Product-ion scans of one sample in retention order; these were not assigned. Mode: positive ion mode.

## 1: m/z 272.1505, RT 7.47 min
#Mass  Relative
64.978  43
124.087  26
148.087  22
149.071  56
162.998  50
230.140  430
231.124  222
231.144  34
232.070  188
272.150  1000

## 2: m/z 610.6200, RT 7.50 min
#Mass  Relative
74.901  47
91.929  62
102.985  48
162.998  44
237.104  42
281.295  296
282.278  1000
283.283  75
299.305  214
309.326  239
310.309  872
311.312  234
327.338  185
428.295  48
468.408  54
544.828  48
565.565  264
566.566  175

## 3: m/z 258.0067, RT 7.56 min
#Mass  Relative
80.948  52
87.977  1000
90.977  81
104.008  730
105.004  82
147.014  187
190.020  206

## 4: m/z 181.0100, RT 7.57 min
#Mass  Relative
57.935  43
98.961  89
114.956  46
116.972  1000
125.972  58
138.102  125
139.098  61
139.988  876
140.082  107
140.996  163
141.066  51
148.962  61
164.082  63
171.978  42

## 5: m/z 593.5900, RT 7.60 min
#Mass  Relative
64.978  64
90.977  55
134.914  55
158.965  49
162.998  54
222.058  46
309.295  45
309.325  353
310.309  1000
311.314  238
327.337  263

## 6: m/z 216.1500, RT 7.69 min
#Mass  Relative
80.948  1000
82.945  658
90.977  488
177.114  42

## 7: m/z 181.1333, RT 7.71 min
#Mass  Relative
57.935  40
96.972  59
98.961  74
111.968  94
112.967  182
116.972  1000
130.977  45
139.988  568
140.962  62
140.996  76
148.962  56
158.972  72
181.132  53

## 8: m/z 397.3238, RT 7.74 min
#Mass  Relative
80.948  91
379.314  1000
380.317  340
397.325  420

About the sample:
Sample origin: Mus musculus
Mass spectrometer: Q Exactive
Preparation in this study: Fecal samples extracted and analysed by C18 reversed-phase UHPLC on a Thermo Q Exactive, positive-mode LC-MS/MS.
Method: C18 RP UHPLC, Q Exactive, positive mode
Material: feces
Treatment: sleep disruption
Strain: C57BL/6N
Latitude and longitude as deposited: 42.06 N, 87.67 W
Medium: high-fat diet
Time: day 4 of sleep disruption
Study: ONR MouseStudy
